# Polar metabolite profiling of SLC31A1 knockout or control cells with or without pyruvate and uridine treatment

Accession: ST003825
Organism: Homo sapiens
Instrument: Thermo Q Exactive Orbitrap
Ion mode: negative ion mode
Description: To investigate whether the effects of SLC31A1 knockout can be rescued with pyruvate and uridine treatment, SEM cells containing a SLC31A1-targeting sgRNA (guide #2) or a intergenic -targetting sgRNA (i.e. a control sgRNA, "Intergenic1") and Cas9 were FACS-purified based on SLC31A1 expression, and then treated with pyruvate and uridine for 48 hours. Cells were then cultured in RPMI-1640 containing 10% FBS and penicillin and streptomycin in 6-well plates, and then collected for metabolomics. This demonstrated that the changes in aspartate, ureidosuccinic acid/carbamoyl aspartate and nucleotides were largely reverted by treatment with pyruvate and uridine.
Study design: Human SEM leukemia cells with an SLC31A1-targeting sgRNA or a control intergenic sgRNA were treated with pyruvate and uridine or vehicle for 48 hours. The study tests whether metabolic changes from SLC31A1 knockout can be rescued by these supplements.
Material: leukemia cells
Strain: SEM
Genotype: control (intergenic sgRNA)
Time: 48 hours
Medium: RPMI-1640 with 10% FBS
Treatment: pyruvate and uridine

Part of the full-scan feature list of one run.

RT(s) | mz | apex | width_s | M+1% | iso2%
1048 | 99.009 | 4.6e5 | 6 | - | -
1048 | 246.930 | 8.8e4 | 43 | 12 | -
1049 | 310.878 | 8.5e4 | 16 | - | -
1050 | 80.965 | 6.0e5 | 16 | - | -
1050 | 350.871 | 7.9e4 | 10 | - | -
1053 | 111.009 | 4.7e5 | 33 | - | -
1053 | 123.999 | 2.5e5 | 46 | - | -
1054 | 128.035 | 1.1e6 | 216 | - | -
1054 | 105.019 | 6.3e5 | 24 | - | -
1054 | 89.024 | 4.8e5 | 106 | - | -
1054 | 112.988 | 1.5e5 | 17 | - | -
1054 | 148.994 | 1.2e5 | 93 | - | -
1056 | 99.009 | 4.8e5 | 104 | - | -
1056 | 142.999 | 8.3e4 | 20 | - | -
1058 | 119.035 | 1.2e5 | 24 | - | -
1058 | 82.975 | 1.2e5 | 5 | - | -
1058 | 86.025 | 9.9e4 | 348 | - | -
1059 | 112.988 | 1.2e5 | 12 | - | -
1059 | 825.398 | 8.1e4 | 6 | - | -
1059 | 200.958 | 7.9e4 | 12 | - | -
1059 | 979.347 | 7.8e4 | 6 | - | -
1061 | 121.029 | 3.4e5 | 54 | - | -
1061 | 122.025 | 1.6e5 | 6 | - | -
1061 | 228.840 | 7.4e4 | 4 | - | -
1061 | 139.001 | 7.4e4 | 4 | - | -
1062 | 117.019 | 4.8e5 | 126 | - | -
1062 | 944.027 | 1.8e5 | 7 | - | -
1062 | 266.929 | 1.7e5 | 6 | - | -
1062 | 122.972 | 1.6e5 | 7 | - | -
1062 | 306.922 | 1.5e5 | 32 | - | -
1062 | 162.970 | 1.5e5 | 7 | - | -
1062 | 812.749 | 8.5e4 | 7 | - | -
1062 | 165.067 | 7.4e4 | 6 | - | -
1063 | 162.952 | 3.6e5 | 9 | - | -
1063 | 966.017 | 1.9e5 | 12 | - | -
1063 | 120.972 | 1.2e5 | 58 | - | -
1063 | 185.112 | 9.8e4 | 343 | - | -
1065 | 873.717 | 1.3e5 | 9 | - | -
1065 | 803.074 | 1.1e5 | 6 | - | -
1065 | 73.977 | 7.9e4 | 9 | - | -
1066 | 392.855 | 3.3e5 | 19 | - | -
1066 | 122.963 | 2.2e5 | 7 | - | -
1066 | 838.730 | 1.9e5 | 7 | - | -
1066 | 845.731 | 1.4e5 | 7 | - | -
1066 | 768.087 | 1.2e5 | 6 | - | -
1066 | 134.047 | 1.1e5 | 288 | - | -
1066 | 335.931 | 9.9e4 | 21 | - | -
1068 | 230.947 | 1.2e5 | 18 | - | -
1068 | 180.926 | 6.4e5 | 22 | - | -
1068 | 111.009 | 4.8e5 | 25 | - | -
1068 | 944.027 | 3.1e5 | 7 | - | -
1068 | 449.861 | 2.6e5 | 19 | - | -
1068 | 182.923 | 2.0e5 | 25 | - | -
1068 | 143.108 | 1.7e5 | 514 | - | -
1068 | 270.961 | 1.7e5 | 8 | - | -
1068 | 789.743 | 1.5e5 | 10 | - | -
1068 | 354.860 | 1.4e5 | 18 | - | -
1068 | 138.999 | 1.3e5 | 19 | - | -
1069 | 162.953 | 5.5e5 | 25 | - | -
1069 | 873.384 | 3.6e5 | 29 | - | -
1069 | 162.907 | 2.0e5 | 10 | - | -
1069 | 334.948 | 1.2e5 | 14 | - | -
1069 | 182.005 | 1.1e5 | 10 | - | -
1069 | 242.946 | 8.6e4 | 9 | - | -
1069 | 82.087 | 8.1e4 | 7 | - | -
1069 | 351.962 | 7.4e4 | 7 | - | -
1070 | 613.803 | 9.4e5 | 21 | 39 | -
1070 | 295.405 | 5.3e5 | 18 | - | -
1070 | 352.863 | 3.9e5 | 22 | - | -
1070 | 498.819 | 1.1e5 | 22 | - | -
1071 | 348.388 | 1.6e6 | 22 | - | -
1071 | 96.988 | 1.4e6 | 35 | - | -
1071 | 253.927 | 1.3e6 | 28 | - | -
1071 | 187.955 | 1.3e6 | 31 | - | -
1071 | 482.871 | 1.2e6 | 25 | - | -
1071 | 312.914 | 1.1e6 | 26 | - | -
1071 | 336.901 | 1.0e6 | 25 | - | -
1071 | 189.943 | 7.5e5 | 31 | - | -
1071 | 442.865 | 6.5e5 | 22 | - | -
1071 | 124.001 | 6.2e5 | 19 | - | -
1071 | 296.920 | 5.7e5 | 25 | - | -
1071 | 286.891 | 5.4e5 | 19 | - | -
1071 | 560.317 | 5.1e5 | 17 | - | -
1071 | 246.898 | 5.1e5 | 22 | - | -
1071 | 270.929 | 3.9e5 | 26 | - | -
1071 | 508.836 | 3.9e5 | 21 | - | -
1071 | 588.837 | 3.8e5 | 23 | - | -
1071 | 185.976 | 3.3e5 | 29 | - | -
1071 | 567.831 | 2.6e5 | 12 | - | -
1071 | 387.879 | 2.4e5 | 4 | - | -
1071 | 931.195 | 2.2e5 | 18 | - | -
1071 | 248.895 | 2.2e5 | 8 | - | -
1071 | 188.930 | 2.2e5 | 10 | - | -
1071 | 79.865 | 2.2e5 | 10 | - | -
1071 | 388.887 | 2.0e5 | 16 | - | -
1071 | 377.910 | 1.8e5 | 16 | - | -
1071 | 698.277 | 1.7e5 | 14 | - | -
1071 | 288.887 | 1.7e5 | 19 | - | -
1071 | 335.398 | 1.5e5 | 19 | - | -
1071 | 360.895 | 1.5e5 | 22 | - | -
1071 | 600.817 | 1.4e5 | 9 | - | -
1071 | 199.955 | 1.3e5 | 6 | - | -
1071 | 454.852 | 1.3e5 | 10 | - | -
1071 | 394.852 | 1.2e5 | 16 | - | -
1071 | 86.025 | 1.2e5 | 6 | - | -
1071 | 648.121 | 1.2e5 | 15 | - | -
1071 | 246.023 | 8.3e4 | 13 | - | -
1072 | 334.939 | 2.2e5 | 21 | - | -
1072 | 590.815 | 1.6e5 | 16 | - | -
1072 | 334.929 | 1.5e5 | 28 | - | -
1072 | 294.932 | 1.1e5 | 29 | - | -
1072 | 877.713 | 1.1e6 | 19 | - | -
1072 | 758.759 | 1.1e6 | 23 | - | -
1072 | 164.978 | 1.0e6 | 34 | - | -
1072 | 163.964 | 1.0e6 | 31 | - | -
1072 | 82.975 | 8.5e5 | 29 | - | -
1072 | 162.966 | 4.6e5 | 16 | - | -
1072 | 147.963 | 4.4e5 | 28 | - | -
1072 | 375.923 | 4.2e5 | 24 | - | -
1072 | 124.972 | 3.1e5 | 29 | - | -
1072 | 140.934 | 1.2e5 | 26 | - | -
1072 | 305.920 | 1.1e5 | 17 | - | -
1072 | 335.059 | 1.0e5 | 12 | - | -
1072 | 412.886 | 9.8e4 | 13 | - | -
1072 | 83.726 | 8.9e4 | 22 | - | -
1072 | 417.862 | 8.2e4 | 10 | - | -
1073 | 453.850 | 1.2e6 | 19 | - | -
1073 | 522.863 | 5.9e5 | 22 | - | -
1073 | 228.956 | 1.6e5 | 27 | - | -
1073 | 420.864 | 1.4e5 | 13 | - | -
1074 | 368.384 | 1.4e6 | 19 | 75 | -
1074 | 230.936 | 1.1e6 | 28 | - | -
1074 | 526.828 | 8.5e5 | 10 | - | -
1074 | 864.724 | 7.5e5 | 22 | - | -
1074 | 171.960 | 7.2e5 | 31 | - | -
1074 | 789.409 | 6.6e5 | 23 | - | -
1074 | 860.053 | 6.3e5 | 18 | - | -
1074 | 162.967 | 5.9e5 | 28 | - | -
1074 | 838.064 | 5.9e5 | 25 | - | -
1074 | 950.693 | 5.7e5 | 25 | - | -
1074 | 633.297 | 5.5e5 | 17 | - | -
1074 | 767.419 | 5.3e5 | 22 | - | -
1074 | 732.095 | 5.0e5 | 28 | - | -
1074 | 772.250 | 4.9e5 | 19 | 82 | -
1074 | 666.783 | 4.9e5 | 13 | - | -
1074 | 76.970 | 4.2e5 | 121 | - | -
1074 | 825.231 | 4.1e5 | 18 | - | -
1074 | 91.639 | 3.3e5 | 12 | - | -
1074 | 878.215 | 3.0e5 | 9 | - | -
1074 | 163.015 | 2.6e5 | 29 | - | -
1074 | 812.749 | 2.5e5 | 6 | - | -
1074 | 150.963 | 2.3e5 | 35 | - | -
1074 | 225.969 | 1.8e5 | 13 | - | -
1074 | 73.978 | 1.6e5 | 10 | - | -
1074 | 91.638 | 1.3e5 | 22 | - | -
1074 | 383.889 | 1.2e5 | 24 | - | -
1074 | 254.929 | 1.2e5 | 10 | - | -
1074 | 83.014 | 1.1e5 | 10 | - | -
1074 | 646.792 | 1.0e5 | 15 | - | -
1074 | 85.752 | 9.9e4 | 6 | - | -
1074 | 271.962 | 7.9e4 | 7 | - | -
1075 | 579.812 | 1.2e6 | 11 | - | -
1075 | 654.791 | 4.0e5 | 16 | - | -
1075 | 560.819 | 3.1e5 | 19 | - | -
1075 | 548.829 | 2.7e5 | 22 | - | -
1075 | 580.314 | 1.9e5 | 23 | - | -
1075 | 144.975 | 1.5e6 | 34 | - | -
1075 | 184.968 | 1.5e6 | 34 | - | -
1075 | 401.370 | 1.4e6 | 23 | 9 | -
1075 | 908.712 | 1.1e6 | 23 | - | -
1075 | 897.709 | 1.0e6 | 19 | - | -
1075 | 272.922 | 9.7e5 | 18 | - | -
1075 | 480.853 | 8.5e5 | 23 | - | -
1075 | 802.743 | 8.5e5 | 23 | - | -
1075 | 269.928 | 7.4e5 | 18 | - | -
1075 | 683.444 | 6.8e5 | 10 | - | -
1075 | 983.678 | 5.9e5 | 16 | - | -
1075 | 228.920 | 5.0e5 | 29 | - | -
1075 | 362.892 | 5.0e5 | 21 | - | -
1075 | 237.932 | 4.8e5 | 22 | - | -
1075 | 653.798 | 4.2e5 | 21 | - | -
1075 | 402.884 | 4.0e5 | 22 | - | -
1075 | 792.246 | 3.6e5 | 18 | - | -
1075 | 334.876 | 3.0e5 | 26 | - | -
1075 | 165.973 | 2.2e5 | 15 | - | -
1075 | 162.903 | 2.2e5 | 12 | - | -
1075 | 726.780 | 2.1e5 | 19 | - | -
1075 | 458.827 | 2.0e5 | 16 | - | -
1075 | 350.929 | 1.5e5 | 3 | - | -
1075 | 586.819 | 1.3e5 | 13 | - | -
1075 | 76.200 | 1.2e5 | 15 | - | -
1075 | 268.974 | 1.2e5 | 12 | - | -
1075 | 352.946 | 1.1e5 | 6 | - | -
1075 | 478.857 | 9.8e4 | 23 | - | -
1075 | 611.815 | 9.7e4 | 12 | - | -
1075 | 403.878 | 9.7e4 | 20 | - | -
1075 | 334.730 | 8.7e4 | 18 | - | -
1075 | 614.305 | 8.4e4 | 10 | - | -
1075 | 87.974 | 8.3e4 | 10 | - | -
1075 | 229.028 | 7.8e4 | 7 | - | -
1076 | 686.782 | 3.5e5 | 19 | - | -
1076 | 400.814 | 2.2e5 | 21 | - | -
1076 | 294.869 | 1.8e5 | 28 | - | -
1076 | 440.798 | 1.1e5 | 18 | - | -
1077 | 359.892 | 1.5e6 | 26 | - | -
1077 | 140.978 | 1.3e6 | 37 | - | -
1077 | 399.884 | 1.2e6 | 24 | - | -
1077 | 227.948 | 8.8e5 | 28 | - | -
1077 | 190.955 | 7.5e5 | 29 | - | -
1077 | 256.927 | 6.7e5 | 26 | - | -
1077 | 244.963 | 4.3e5 | 25 | - | -
1077 | 970.689 | 4.3e5 | 19 | - | -
1077 | 190.944 | 4.1e5 | 31 | - | -
1077 | 99.006 | 4.0e5 | 29 | - | -
1077 | 895.373 | 3.8e5 | 25 | - | -
1077 | 759.766 | 3.3e5 | 19 | - | -
1077 | 706.784 | 3.0e5 | 10 | - | -
1077 | 866.724 | 2.6e5 | 13 | - | -
1077 | 683.778 | 2.1e5 | 12 | - | -
1077 | 315.402 | 2.0e5 | 12 | - | -
1077 | 311.939 | 1.9e5 | 3 | - | -
1077 | 73.978 | 1.6e5 | 6 | - | -
1077 | 483.875 | 1.5e5 | 15 | - | -
1077 | 571.822 | 1.5e5 | 18 | - | -
1077 | 527.331 | 1.2e5 | 9 | - | -
1077 | 574.821 | 1.2e5 | 20 | - | -
1077 | 222.927 | 1.2e5 | 6 | - | -
1077 | 286.974 | 9.6e4 | 3 | - | -
1077 | 73.727 | 8.4e4 | 15 | - | -
1078 | 507.835 | 7.4e5 | 24 | - | -
1078 | 465.856 | 5.4e5 | 25 | 22 | -
1078 | 613.302 | 5.1e5 | 16 | - | -
1078 | 696.775 | 3.0e5 | 15 | - | -
1078 | 620.816 | 2.7e5 | 16 | - | -
1078 | 400.924 | 2.3e5 | 12 | - | -
1078 | 228.908 | 1.9e5 | 28 | - | -
1078 | 628.831 | 1.8e5 | 15 | - | -
1078 | 271.946 | 1.6e5 | 12 | - | -
1078 | 400.657 | 8.0e4 | 14 | - | -
1078 | 844.728 | 1.5e6 | 21 | - | -
1078 | 206.950 | 1.1e6 | 32 | - | -
1078 | 164.964 | 1.0e6 | 29 | - | -
1078 | 402.872 | 9.2e5 | 24 | - | -
1078 | 719.266 | 6.5e5 | 16 | - | -
1078 | 666.282 | 6.1e5 | 16 | 21 | -
1078 | 484.850 | 5.8e5 | 21 | - | -
1078 | 343.897 | 5.5e5 | 22 | - | -
1078 | 686.281 | 5.4e5 | 16 | - | -
1078 | 124.002 | 5.3e5 | 21 | - | -
1078 | 739.262 | 5.1e5 | 19 | - | -
1078 | 408.884 | 3.9e5 | 16 | - | -
1078 | 294.921 | 3.8e5 | 12 | - | -
1078 | 898.210 | 3.8e5 | 10 | - | -
1078 | 134.973 | 3.7e5 | 31 | - | -
1078 | 91.639 | 3.6e5 | 7 | - | -
1078 | 845.230 | 3.5e5 | 15 | - | -
1078 | 228.941 | 3.3e5 | 29 | - | -
1078 | 633.798 | 3.0e5 | 16 | - | -
1078 | 673.800 | 2.6e5 | 17 | - | -
1078 | 692.786 | 2.5e5 | 18 | - | -
1078 | 754.422 | 2.3e5 | 10 | - | -
1078 | 779.764 | 2.2e5 | 16 | - | -
1078 | 168.962 | 2.0e5 | 29 | - | -
1078 | 378.886 | 1.9e5 | 15 | - | -
1078 | 720.769 | 1.7e5 | 6 | - | -
1078 | 386.882 | 1.5e5 | 12 | - | -
1078 | 93.034 | 1.3e5 | 6 | - | -
1078 | 70.313 | 1.3e5 | 6 | - | -
1078 | 82.087 | 1.2e5 | 10 | - | -
1078 | 661.450 | 9.5e4 | 6 | - | -
1078 | 587.851 | 8.2e4 | 4 | - | -
1078 | 434.856 | 8.0e4 | 7 | - | -
1078 | 227.202 | 8.0e4 | 7 | - | -
1078 | 93.861 | 7.9e4 | 12 | - | -
1078 | 285.990 | 7.8e4 | 15 | - | -
1078 | 72.535 | 7.8e4 | 10 | - | -
1079 | 468.855 | 3.2e5 | 21 | - | -
1079 | 489.853 | 1.7e5 | 14 | - | -
1079 | 645.293 | 1.1e5 | 13 | - | -
1080 | 277.925 | 9.5e5 | 28 | - | -
1080 | 754.088 | 7.2e5 | 22 | - | -
1080 | 163.994 | 6.1e5 | 31 | - | -
1080 | 156.955 | 3.2e5 | 25 | - | -
1080 | 481.887 | 2.4e5 | 24 | - | -
1080 | 211.953 | 2.2e5 | 26 | - | -
1080 | 227.021 | 2.0e5 | 16 | - | -
1080 | 694.804 | 1.7e5 | 15 | - | -
1080 | 878.716 | 1.7e5 | 9 | - | -
1080 | 182.005 | 1.4e5 | 13 | - | -
1080 | 600.816 | 1.2e5 | 7 | - | -
1080 | 246.981 | 1.2e5 | 5 | - | -
1080 | 555.825 | 1.1e5 | 16 | - | -
1080 | 295.038 | 1.0e5 | 13 | - | -
1080 | 401.080 | 1.0e5 | 8 | - | -
1080 | 228.014 | 9.9e4 | 6 | - | -
1080 | 230.927 | 8.3e4 | 6 | - | -
1080 | 412.886 | 7.7e4 | 13 | - | -
1081 | 505.848 | 2.7e5 | 22 | - | -
1081 | 310.953 | 1.2e5 | 10 | - | -
1081 | 243.979 | 3.1e5 | 26 | - | -
1081 | 760.759 | 1.7e5 | 7 | - | -
1081 | 103.413 | 1.5e5 | 4 | - | -
1081 | 112.988 | 1.2e5 | 6 | - | -
1081 | 372.894 | 1.2e5 | 32 | - | -
1081 | 335.058 | 1.1e5 | 9 | - | -
1081 | 909.039 | 7.4e4 | 7 | - | -
1082 | 334.863 | 1.6e5 | 7 | - | -
1083 | 123.971 | 3.7e5 | 35 | - | -
1083 | 792.747 | 2.2e5 | 21 | - | -
1083 | 580.815 | 1.7e5 | 4 | - | -
1083 | 162.949 | 1.2e5 | 7 | - | -
1083 | 387.879 | 9.0e4 | 14 | - | -
1083 | 227.924 | 8.5e4 | 6 | - | -
1083 | 139.023 | 8.4e4 | 7 | - | -
1084 | 188.930 | 2.1e5 | 10 | - | -
1084 | 454.352 | 1.6e5 | 21 | - | -
1084 | 349.390 | 9.7e4 | 15 | - | -
1084 | 402.373 | 7.9e4 | 9 | - | -
1084 | 297.914 | 7.4e4 | 6 | - | -
1085 | 162.906 | 1.9e5 | 12 | - | -
1085 | 101.989 | 8.0e4 | 13 | - | -
1085 | 286.974 | 7.5e4 | 4 | - | -
1087 | 944.027 | 3.2e5 | 6 | - | -
1087 | 228.922 | 3.0e5 | 7 | - | -
1087 | 205.974 | 1.5e5 | 7 | - | -
1087 | 84.991 | 1.0e5 | 12 | - | -
1087 | 120.972 | 9.6e4 | 6 | - | -
1088 | 162.954 | 4.0e5 | 7 | - | -
1088 | 103.028 | 7.6e4 | 7 | - | -
1090 | 799.731 | 2.0e5 | 12 | - | -
1090 | 746.747 | 2.0e5 | 13 | - | -
1090 | 852.716 | 1.3e5 | 12 | - | -
1090 | 808.065 | 1.2e5 | 7 | - | -
1090 | 830.053 | 1.0e5 | 6 | - | -
1091 | 461.837 | 1.3e5 | 11 | - | -
1091 | 162.969 | 1.1e5 | 9 | - | -
1092 | 620.786 | 2.7e5 | 10 | - | -
1092 | 567.802 | 1.7e5 | 10 | - | -
1092 | 587.798 | 1.1e5 | 12 | - | -
1093 | 673.770 | 3.3e5 | 7 | 15 | -
1093 | 726.751 | 2.8e5 | 10 | - | -
1093 | 693.766 | 2.4e5 | 8 | - | -
1093 | 832.715 | 1.7e5 | 7 | - | -
1093 | 885.700 | 1.5e5 | 7 | - | -
1093 | 409.357 | 1.1e5 | 9 | - | -
1093 | 356.375 | 9.0e4 | 8 | - | -
1093 | 938.681 | 8.5e4 | 9 | - | -
1094 | 640.782 | 2.2e5 | 14 | - | -
1094 | 376.372 | 8.2e4 | 9 | - | -
1094 | 408.855 | 9.3e5 | 11 | 11 | -
1094 | 355.873 | 8.6e5 | 13 | 13 | -
1094 | 628.773 | 7.9e5 | 10 | 8 | -
1094 | 375.869 | 7.8e5 | 12 | 13 | -
1094 | 840.706 | 5.2e5 | 9 | - | -
1094 | 734.738 | 4.2e5 | 10 | - | -
1094 | 946.671 | 2.4e5 | 12 | - | -
1094 | 779.735 | 2.3e5 | 9 | - | -
1094 | 668.765 | 2.0e5 | 11 | - | -
1094 | 288.896 | 1.6e5 | 21 | - | -
1094 | 648.769 | 1.4e5 | 9 | 33 | -
1094 | 807.717 | 1.4e5 | 7 | - | -
1094 | 913.682 | 1.2e5 | 6 | - | -
1094 | 754.737 | 1.2e5 | 9 | - | -
1094 | 415.858 | 1.1e5 | 10 | - | -
1094 | 595.786 | 1.0e5 | 6 | 30 | -
1095 | 575.789 | 9.4e4 | 8 | 20 | -
1095 | 500.824 | 8.0e4 | 15 | - | -
1096 | 522.806 | 9.7e5 | 12 | 8 | 8
1096 | 562.800 | 6.4e5 | 12 | - | -
1096 | 311.881 | 1.6e5 | 14 | - | -
1096 | 962.645 | 1.4e5 | 9 | - | -
1096 | 681.757 | 1.4e5 | 8 | - | -
1096 | 351.874 | 1.4e5 | 12 | - | -
1096 | 498.845 | 1.3e5 | 6 | - | -
1096 | 432.873 | 1.3e5 | 10 | - | -
1096 | 684.742 | 1.3e5 | 10 | - | -
1096 | 787.721 | 1.3e5 | 9 | - | -
1096 | 815.704 | 1.2e5 | 6 | - | -
1096 | 709.739 | 1.2e5 | 7 | - | -
1096 | 469.824 | 9.2e4 | 7 | 11 | -
1096 | 246.910 | 9.2e4 | 18 | - | -
1096 | 364.860 | 7.8e4 | 4 | - | -
1096 | 893.687 | 7.7e4 | 6 | - | -
1096 | 795.709 | 7.6e4 | 6 | - | -
1097 | 383.856 | 1.8e5 | 10 | 25 | -
1097 | 342.883 | 1.1e5 | 21 | - | -
1097 | 856.680 | 2.2e5 | 9 | - | -
1097 | 701.753 | 1.7e5 | 9 | - | -
1097 | 656.756 | 1.5e5 | 5 | 29 | -
1097 | 98.025 | 1.4e5 | 19 | - | -
1097 | 762.724 | 9.5e4 | 9 | - | -
1097 | 219.961 | 9.2e4 | 23 | - | -
1097 | 293.899 | 8.4e4 | 13 | - | -
1098 | 392.881 | 1.5e5 | 13 | - | -
1098 | 689.743 | 1.1e5 | 7 | 36 | -
1099 | 472.809 | 7.4e5 | 15 | 5 | 14
1099 | 284.898 | 4.6e5 | 15 | - | -
1099 | 578.774 | 3.6e5 | 11 | - | -
1099 | 363.860 | 3.1e5 | 12 | - | -
1099 | 312.876 | 3.1e5 | 14 | - | -
